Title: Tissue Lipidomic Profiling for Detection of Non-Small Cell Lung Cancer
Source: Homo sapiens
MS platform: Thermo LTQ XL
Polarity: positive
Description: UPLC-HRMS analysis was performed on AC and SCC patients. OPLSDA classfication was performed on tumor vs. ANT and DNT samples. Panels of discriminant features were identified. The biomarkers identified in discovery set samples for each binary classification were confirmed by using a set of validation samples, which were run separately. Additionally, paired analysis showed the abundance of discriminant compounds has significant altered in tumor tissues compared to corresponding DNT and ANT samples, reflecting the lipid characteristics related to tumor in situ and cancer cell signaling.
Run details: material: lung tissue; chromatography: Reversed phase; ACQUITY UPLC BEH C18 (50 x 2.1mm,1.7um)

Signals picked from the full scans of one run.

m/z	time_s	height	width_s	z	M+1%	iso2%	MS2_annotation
275.208	33	6.7e8	15	1	19	1
235.177	33	3.1e8	17	1	16	2
297.189	33	6.5e7	10	-	-	-
313.163	33	4.6e7	8	1	21	-
140.066	33	2.6e7	13	-	-	-
156.040	33	2.3e7	13	-	-	-
159.026	33	2.0e7	12	-	-	-
218.208	33	9.0e6	11	-	-	-
150.056	33	8.1e6	18	-	-	-
393.204	33	6.6e6	10	-	-	-
226.102	33	5.5e6	10	-	-	-
359.199	35	1.4e7	14	-	-	-
290.264	35	7.1e6	14	-	-	-
136.046	35	6.4e6	12	-	-	-
207.146	35	5.6e6	17	-	-	-
152.054	35	5.3e6	20	-	-	-
120.064	35	5.2e6	23	-	-	-
219.080	35	4.4e6	13	-	-	-
425.129	37	1.1e8	11	1	22	6
409.156	37	4.9e7	9	1	23	-
137.044	37	4.8e7	17	-	-	-
123.054	37	3.6e7	20	-	-	-
118.085	37	3.3e7	27	1	6	-
246.239	37	1.2e7	13	-	-	-
479.352	37	8.3e6	8	-	-	-
206.052	37	6.7e6	24	-	-	-
137.069	37	6.0e6	18	-	-	-
232.893	37	4.5e6	12	-	-	-
340.277	39	6.0e7	10	1	20	-
437.186	39	5.4e7	12	1	28	-
387.174	39	5.1e7	13	1	31	-
384.302	39	5.1e7	10	1	22	-
132.100	39	4.8e7	20	1	9	-
428.328	39	3.0e7	10	1	29	-
404.200	39	1.9e7	12	1	24	-
356.250	39	1.1e7	11	-	-	-
444.302	39	8.6e6	11	-	-	-
126.020	39	7.0e6	20	-	-	-
274.270	40	1.1e9	13	1	19	2
318.295	40	2.1e8	12	1	20	3
453.160	40	1.4e8	11	1	30	-
415.205	40	1.0e8	12	1	26	6
362.321	40	6.0e7	12	1	25	-
432.231	40	3.3e7	12	1	28	-
166.084	40	1.4e7	24	-	-	-
406.347	40	1.2e7	12	-	-	-
400.276	40	1.0e7	11	-	-	-
398.235	40	8.0e6	9	-	-	-
144.100	40	5.6e6	31	-	-	-
281.134	40	5.3e6	11	-	-	-
316.280	40	4.8e6	6	-	-	-
230.244	41	5.9e7	11	1	18	-
304.295	41	4.3e7	8	1	19	-
116.069	41	2.5e7	26	-	-	-
148.058	41	1.2e7	18	-	-	-
288.285	41	1.1e7	9	-	-	-
526.284	41	9.4e6	20	-	-	-
192.135	41	8.4e6	12	-	-	-
286.306	41	6.3e6	9	-	-	-
134.061	41	6.0e6	12	-	-	-
147.111	43	1.2e7	27	-	-	-
130.084	43	1.1e7	23	-	-	-
119.084	43	9.7e6	10	-	-	-
254.244	43	7.2e6	10	-	-	-
412.334	43	6.1e6	9	-	-	-
540.403	43	4.8e6	10	-	-	-
189.157	43	4.8e6	33	-	-	-
637.383	43	4.8e6	6	-	-	-
561.331	43	4.5e6	8	-	-	-
346.327	45	5.6e7	11	1	19	-
272.254	45	3.0e7	10	1	15	-
390.352	45	1.3e7	11	-	-	-
370.290	45	1.1e7	11	1	39	-
593.357	45	6.7e6	10	-	-	-
489.333	45	6.4e6	7	-	-	-
656.485	45	4.7e6	11	-	-	-
302.301	47	1.0e8	11	1	19	2
372.306	47	1.4e7	9	-	-	-
278.244	47	1.4e7	13	-	-	-
505.307	47	1.3e7	11	-	-	-
549.332	47	1.2e7	9	-	-	-
572.429	47	1.2e7	7	-	-	-
528.403	47	1.1e7	9	-	-	-
576.403	47	8.6e6	9	-	-	-
641.357	47	6.7e6	7	-	-	-
296.253	48	3.6e7	21	1	19	-
280.260	48	2.6e7	15	-	-	-
320.252	48	2.2e7	18	1	21	-
318.236	48	1.9e7	13	-	-	-
553.306	48	1.7e7	8	1	28	-
484.378	48	1.6e7	11	1	21	-
336.225	48	1.6e7	17	-	-	-
532.378	48	1.4e7	9	1	33	-
334.210	48	1.4e7	13	-	-	-
440.352	48	1.4e7	11	1	23	-
493.307	48	1.2e7	6	-	-	-
396.327	48	1.2e7	9	-	-	-
597.332	48	1.1e7	8	-	-	-
401.282	48	1.1e7	12	-	-	-
461.281	48	1.0e7	8	-	-	-
445.308	48	8.5e6	9	-	-	-
417.256	48	7.8e6	9	-	-	-
620.428	48	7.0e6	8	-	-	-
258.276	48	5.1e6	9	-	-	-
156.075	48	4.5e6	39	-	-	-
184.071	50	3.4e7	35	-	-	-
444.326	50	2.7e7	10	1	29	-
400.301	50	2.2e7	10	1	22	-
465.255	50	2.1e7	8	-	-	-
488.352	50	2.0e7	9	1	36	-
509.281	50	1.6e7	8	1	42	-
449.282	50	1.4e7	10	-	-	-
316.317	50	6.3e6	9	-	-	-
357.256	50	6.3e6	9	-	-	-
112.086	52	4.1e7	18	-	-	-	C5H9N3 [M+H]+
398.322	52	2.5e7	13	1	31	-
421.230	52	1.8e7	9	-	-	-
405.256	52	1.7e7	9	-	-	-
356.275	52	1.3e7	11	-	-	-
284.291	52	7.2e6	10	-	-	-
416.331	52	6.3e6	10	-	-	-
383.274	52	5.5e6	11	-	-	-
335.275	52	4.9e6	14	-	-	-
377.204	52	4.8e6	10	-	-	-
298.270	53	2.2e7	12	1	21	-
544.333	53	1.6e7	10	1	41	-
442.347	53	1.4e7	8	-	-	-
368.420	53	1.1e7	13	-	-	-
655.373	53	9.3e6	5	-	-	-
634.445	53	9.0e6	10	1	58	-
611.348	53	8.2e6	6	-	-	-
448.337	53	8.2e6	11	-	-	-
494.317	53	7.8e6	10	-	-	-
678.469	53	7.1e6	8	-	-	-
699.398	53	6.9e6	6	-	-	-
361.230	53	6.7e6	6	-	-	-
352.301	53	5.8e6	12	-	-	-
281.263	53	5.3e6	13	-	-	-
722.495	53	5.2e6	8	-	-	-
300.286	54	1.2e8	9	1	19	3
282.276	54	9.3e7	11	1	21	-
374.358	54	4.2e7	9	1	27	-
520.334	54	3.8e7	8	1	29	-
284.328	54	3.0e7	8	1	24	-
502.287	54	2.8e7	10	1	20	-
590.419	54	1.1e7	9	-	-	-
418.384	54	1.0e7	8	-	-	-
324.286	54	6.3e6	9	-	-	-
330.333	56	1.1e8	10	1	19	-
298.343	56	7.9e7	8	1	20	-
424.337	56	2.1e7	15	1	33	-
546.393	56	1.5e7	9	-	-	-
342.369	56	8.6e6	8	-	-	-
503.371	56	5.1e6	11	-	-	-
400.374	58	2.7e7	11	1	28	-
502.368	58	9.3e6	14	-	-	-
444.399	58	6.2e6	9	-	-	-
400.338	60	1.4e8	8	1	23	3
356.348	60	5.8e7	8	1	23	-
524.292	60	8.1e6	8	-	-	-
286.307	60	4.9e6	15	-	-	-
426.353	61	1.3e8	9	1	26	5
550.440	61	2.2e7	7	-	-	-
485.284	61	1.4e7	9	-	-	-
502.310	61	1.2e7	9	-	-	-
523.240	61	8.9e6	8	-	-	-
600.461	61	7.7e6	10	-	-	-
531.269	61	7.6e6	11	-	-	-
339.286	61	7.2e6	10	-	-	-
511.297	61	6.7e6	8	-	-	-
644.486	61	5.5e6	8	-	-	-
534.290	63	1.9e7	10	-	-	-
496.334	65	3.9e8	9	1	29	5
518.316	65	2.5e7	7	1	38	-
512.410	65	1.0e7	10	-	-	-
556.436	65	9.6e6	10	-	-	-
444.364	65	8.2e6	11	-	-	-
658.502	65	6.4e6	9	-	-	-
326.302	65	6.0e6	11	-	-	-
522.350	66	8.0e7	9	1	26	-
352.317	66	1.6e7	10	-	-	-
674.456	66	1.4e7	8	1	43	-
424.359	66	1.3e7	9	-	-	-
468.384	66	1.2e7	9	-	-	-
254.245	66	8.5e6	13	-	-	-
614.477	66	6.6e6	12	-	-	-
526.405	66	5.8e6	7	-	-	-
452.369	66	5.4e6	15	-	-	-
454.288	67	2.4e7	10	1	26	-
570.451	67	8.5e6	10	-	-	-
380.333	67	8.1e6	7	-	-	-
480.304	70	2.3e7	11	1	29	-
319.281	70	7.5e6	12	-	-	-
526.426	70	6.3e6	13	-	-	-
480.340	71	1.3e7	11	1	24	-
482.401	71	7.5e6	12	-	-	-
446.416	71	5.5e6	13	-	-	-
503.330	71	4.5e6	7	-	-	-
312.359	73	3.5e7	10	1	24	-
534.447	73	3.1e7	9	1	34	-
